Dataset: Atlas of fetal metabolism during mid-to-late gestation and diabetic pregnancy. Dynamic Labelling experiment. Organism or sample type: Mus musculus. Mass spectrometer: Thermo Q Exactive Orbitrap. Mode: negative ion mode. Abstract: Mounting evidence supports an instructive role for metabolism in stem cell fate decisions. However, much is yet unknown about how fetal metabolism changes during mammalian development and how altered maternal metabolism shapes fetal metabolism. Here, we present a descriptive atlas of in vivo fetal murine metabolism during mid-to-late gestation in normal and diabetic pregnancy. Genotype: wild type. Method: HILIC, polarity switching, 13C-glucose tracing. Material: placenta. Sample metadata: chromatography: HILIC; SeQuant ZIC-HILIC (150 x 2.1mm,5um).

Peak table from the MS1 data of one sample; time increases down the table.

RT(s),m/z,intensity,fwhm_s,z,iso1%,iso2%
646,174.0113,2.3e5,16,-,-,-
646,175.0147,2.1e5,20,-,-,-
646,336.0151,2.1e5,17,-,-,-
646,86.0315,1.0e5,17,-,-,-
646,106.0397,7.5e4,20,-,-,-
646,176.0180,7.4e4,16,-,-,-
646,357.9969,6.0e4,13,-,-,-
646,625.1844,5.2e4,13,-,-,-
646,189.1235,3.4e4,16,-,-,-
646,87.0348,3.1e4,13,-,-,-
646,107.0350,1.8e4,39,-,-,-
649,293.9964,1.8e5,20,1,14,100
649,213.0006,1.3e5,13,-,-,-
649,88.0107,1.2e5,16,-,-,-
649,147.0286,1.1e5,42,-,-,-
649,234.9826,1.1e5,13,1,25,23
649,371.9732,8.8e4,20,-,-,-
649,130.9972,7.0e4,20,-,-,-
649,115.0208,6.5e4,20,-,-,-
649,332.9594,5.0e4,13,-,-,-
649,89.0141,4.1e4,16,-,-,-
649,217.0152,4.1e4,16,-,-,-
649,310.9776,3.7e4,13,-,-,-
649,148.0320,3.4e4,16,-,-,-
649,450.9468,3.0e4,23,-,-,-
649,149.0352,2.5e4,16,-,-,-
649,167.9431,2.1e4,66,-,-,-
649,177.0214,2.0e4,16,-,-,-
649,132.0554,1.9e4,138,-,-,-
649,377.1411,1.9e4,229,-,-,-
649,312.9028,1.6e4,69,-,-,-
649,527.9687,1.4e4,82,-,-,-
649,177.0908,1.0e4,49,-,-,-
652,293.0444,4.1e4,16,-,-,-
652,230.9856,1.7e4,13,-,-,-
652,300.9021,1.6e4,69,-,-,-
652,103.0387,1.5e4,82,-,-,-
652,297.2427,1.3e4,310,-,-,-
652,400.8607,1.3e4,46,-,-,-
656,607.0782,2.3e5,16,1,36,-
656,626.0501,2.1e5,16,1,30,-
656,131.0812,1.8e5,23,-,-,-
656,648.0317,7.3e4,13,-,-,-
656,301.5306,6.9e4,13,-,-,-
656,189.0395,2.8e4,19,-,-,-
656,440.8709,1.7e4,69,-,-,-
656,169.1222,1.6e4,98,-,-,-
656,382.8503,1.3e4,19,-,-,-
656,118.0397,1.2e4,33,-,-,-
656,253.0857,1.2e4,26,-,-,-
656,200.9500,1.1e4,13,-,-,-
656,156.1017,9.8e3,36,-,-,-
659,481.9758,2.1e5,13,-,-,-
659,175.0235,1.4e5,13,-,-,-
659,503.9580,4.5e4,13,-,-,-
659,599.0957,2.5e4,13,-,-,-
659,161.0920,1.8e4,16,-,-,-
659,166.0601,1.7e4,52,-,-,-
659,175.9451,1.7e4,52,-,-,-
659,218.9097,1.4e4,63,-,-,-
662,234.9128,2.4e5,23,-,-,-
662,252.9235,1.4e5,23,-,-,-
662,312.8904,8.7e4,23,1,19,-
662,205.0342,7.6e4,13,-,-,-
662,294.8797,3.5e4,29,-,-,-
662,335.9012,3.5e4,73,-,-,-
662,396.8640,3.4e4,69,-,-,-
662,235.9123,2.6e4,36,-,-,-
662,314.0181,2.0e4,53,-,-,-
662,196.8940,1.9e4,39,-,-,-
662,260.9173,1.8e4,223,-,-,-
662,474.8410,1.6e4,26,-,-,-
662,414.8748,1.3e4,39,-,-,-
665,258.9203,1.8e5,229,-,-,-
665,360.9698,1.5e5,19,1,17,-
665,336.8975,1.3e5,76,1,21,11
665,341.9978,1.3e5,19,1,19,17
665,345.0079,1.2e5,19,-,-,-
665,366.9898,4.0e4,19,-,-,-
665,238.9097,3.8e4,26,-,-,-
665,260.8917,3.6e4,39,-,-,-
665,259.9201,3.4e4,222,-,-,-
665,363.9799,3.2e4,19,-,-,-
665,295.9656,3.0e4,23,-,-,-
665,220.8988,2.5e4,42,-,-,-
665,398.9544,2.4e4,20,-,-,-
665,264.9514,2.2e4,36,-,-,-
665,187.1189,2.2e4,16,-,-,-
665,198.9354,1.9e4,66,-,-,-
665,281.9019,1.7e4,233,-,-,-
665,217.9882,1.7e4,36,-,-,-
665,491.9895,1.2e4,59,-,-,-
665,297.1523,1.0e4,43,-,-,-
665,243.0867,1.0e4,43,-,-,-
665,138.9861,9.1e3,33,-,-,-
668,257.9240,4.7e4,273,-,-,-
668,343.0624,4.2e4,112,-,-,-
668,258.9027,2.2e4,66,-,-,-
668,275.9346,1.9e4,229,-,-,-
668,438.8453,1.7e4,62,-,-,-
